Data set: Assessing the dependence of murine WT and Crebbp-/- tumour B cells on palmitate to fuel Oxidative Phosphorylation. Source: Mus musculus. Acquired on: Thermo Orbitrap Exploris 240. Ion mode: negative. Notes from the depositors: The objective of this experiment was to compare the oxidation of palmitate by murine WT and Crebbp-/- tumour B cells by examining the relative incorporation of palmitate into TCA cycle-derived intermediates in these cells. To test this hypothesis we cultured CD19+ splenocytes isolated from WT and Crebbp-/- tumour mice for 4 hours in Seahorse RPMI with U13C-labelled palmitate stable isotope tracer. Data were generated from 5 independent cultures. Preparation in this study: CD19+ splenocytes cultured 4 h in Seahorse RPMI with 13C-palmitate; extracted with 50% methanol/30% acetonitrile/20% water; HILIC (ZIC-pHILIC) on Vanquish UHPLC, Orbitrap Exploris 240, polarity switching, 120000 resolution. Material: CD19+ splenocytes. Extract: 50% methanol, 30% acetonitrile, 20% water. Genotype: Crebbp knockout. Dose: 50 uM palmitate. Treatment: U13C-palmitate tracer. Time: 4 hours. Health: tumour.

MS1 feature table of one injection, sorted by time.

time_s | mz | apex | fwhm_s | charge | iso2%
410 | 371.137 | 3.9e5 | 8 | 1 | -
410 | 224.013 | 3.6e5 | 10 | - | -
410 | 370.140 | 1.2e5 | 7 | - | -
410 | 229.000 | 4.7e4 | 11 | - | -
410 | 186.077 | 4.2e4 | 214 | - | -
410 | 456.131 | 3.9e4 | 5 | - | -
410 | 195.997 | 3.8e4 | 10 | - | -
410 | 479.127 | 3.8e4 | 7 | - | -
410 | 325.095 | 3.6e4 | 8 | - | -
411 | 106.041 | 1.5e5 | 11 | - | -
411 | 239.030 | 1.0e5 | 6 | - | -
411 | 435.101 | 7.3e4 | 9 | - | -
411 | 450.118 | 6.4e4 | 6 | - | -
411 | 126.056 | 6.1e4 | 186 | - | -
411 | 136.052 | 4.1e4 | 101 | - | -
411 | 155.044 | 3.7e4 | 13 | - | -
412 | 235.170 | 3.8e4 | 38 | - | -
412 | 437.098 | 3.8e4 | 6 | - | -
413 | 392.160 | 2.2e5 | 12 | - | -
413 | 76.988 | 1.3e5 | 5 | - | -
413 | 79.957 | 8.9e4 | 11 | - | -
413 | 603.248 | 6.0e4 | 9 | - | -
413 | 625.230 | 4.2e4 | 15 | - | -
413 | 203.054 | 1.2e5 | 13 | - | -
413 | 244.067 | 4.9e4 | 14 | - | -
413 | 370.115 | 3.9e4 | 9 | - | -
413 | 150.112 | 3.8e4 | 76 | - | -
414 | 98.025 | 7.2e5 | 113 | - | -
414 | 241.108 | 4.2e4 | 45 | - | -
415 | 350.095 | 4.9e4 | 36 | - | -
417 | 351.177 | 1.2e5 | 13 | - | -
417 | 378.146 | 1.2e5 | 28 | - | -
417 | 470.009 | 7.5e4 | 29 | - | -
417 | 288.058 | 6.8e4 | 30 | - | -
417 | 633.260 | 4.9e4 | 29 | - | -
417 | 491.991 | 4.0e4 | 24 | - | -
417 | 215.129 | 3.8e4 | 71 | - | -
418 | 381.203 | 1.5e5 | 88 | 1 | -
418 | 410.042 | 6.7e4 | 27 | - | -
418 | 357.094 | 3.7e4 | 27 | - | -
418 | 210.077 | 3.6e4 | 15 | - | -
419 | 266.038 | 5.6e4 | 21 | - | -
419 | 282.252 | 4.4e4 | 47 | - | -
419 | 287.008 | 3.8e4 | 127 | - | -
420 | 308.057 | 1.1e5 | 37 | - | -
420 | 399.124 | 7.4e4 | 25 | - | -
420 | 240.022 | 5.7e4 | 31 | - | -
420 | 240.143 | 4.7e4 | 141 | - | -
420 | 443.150 | 4.0e4 | 17 | - | -
420 | 610.212 | 3.7e4 | 21 | - | -
420 | 207.050 | 3.7e4 | 26 | - | -
420 | 380.186 | 3.7e4 | 22 | - | -
420 | 184.109 | 3.6e4 | 56 | - | -
421 | 182.075 | 1.0e5 | 7 | - | -
421 | 654.239 | 5.9e4 | 22 | - | -
421 | 843.344 | 3.9e4 | 23 | - | -
422 | 250.037 | 1.9e5 | 29 | - | -
422 | 154.051 | 4.6e4 | 40 | - | -
422 | 231.018 | 3.8e4 | 8 | - | -
423 | 168.050 | 4.1e5 | 45 | - | -
423 | 421.168 | 2.1e5 | 29 | - | -
423 | 154.947 | 1.9e5 | 18 | - | -
423 | 272.019 | 1.5e5 | 23 | - | -
423 | 290.029 | 1.0e5 | 27 | - | -
423 | 343.063 | 9.8e4 | 23 | - | -
423 | 268.071 | 6.3e4 | 19 | - | -
423 | 305.994 | 6.1e4 | 16 | - | -
423 | 505.151 | 6.0e4 | 26 | - | -
423 | 371.072 | 3.9e4 | 16 | - | -
424 | 206.047 | 5.9e5 | 30 | - | -
424 | 355.098 | 3.7e5 | 27 | 1 | -
424 | 632.256 | 1.9e5 | 29 | - | -
424 | 173.957 | 1.0e5 | 26 | - | -
424 | 312.011 | 9.5e4 | 20 | - | -
424 | 379.138 | 8.1e4 | 29 | - | -
424 | 395.090 | 6.8e4 | 23 | - | -
424 | 174.955 | 6.6e4 | 26 | - | -
424 | 527.133 | 6.3e4 | 21 | - | -
424 | 170.102 | 5.1e4 | 32 | - | -
424 | 122.968 | 5.1e4 | 28 | - | -
425 | 165.058 | 1.1e5 | 12 | - | -
425 | 166.059 | 6.4e4 | 30 | - | -
426 | 194.906 | 5.8e5 | 4 | - | -
426 | 116.929 | 3.1e5 | 13 | - | -
426 | 275.054 | 1.3e5 | 15 | - | -
426 | 195.906 | 8.5e4 | 4 | - | -
426 | 277.051 | 5.3e4 | 16 | - | -
426 | 134.047 | 4.7e4 | 56 | - | -
426 | 366.035 | 4.7e4 | 28 | - | -
426 | 298.914 | 5.6e4 | 29 | - | -
426 | 273.076 | 4.3e4 | 32 | - | -
426 | 80.012 | 4.0e4 | 37 | - | -
427 | 392.031 | 4.3e4 | 29 | - | -
427 | 266.011 | 3.6e4 | 19 | - | -
428 | 302.073 | 4.8e4 | 19 | - | -
430 | 300.130 | 2.2e5 | 9 | - | -
430 | 236.005 | 4.6e4 | 42 | - | -
431 | 73.030 | 5.6e5 | 115 | - | -
431 | 165.019 | 5.5e5 | 29 | - | -
431 | 259.091 | 2.4e5 | 7 | - | -
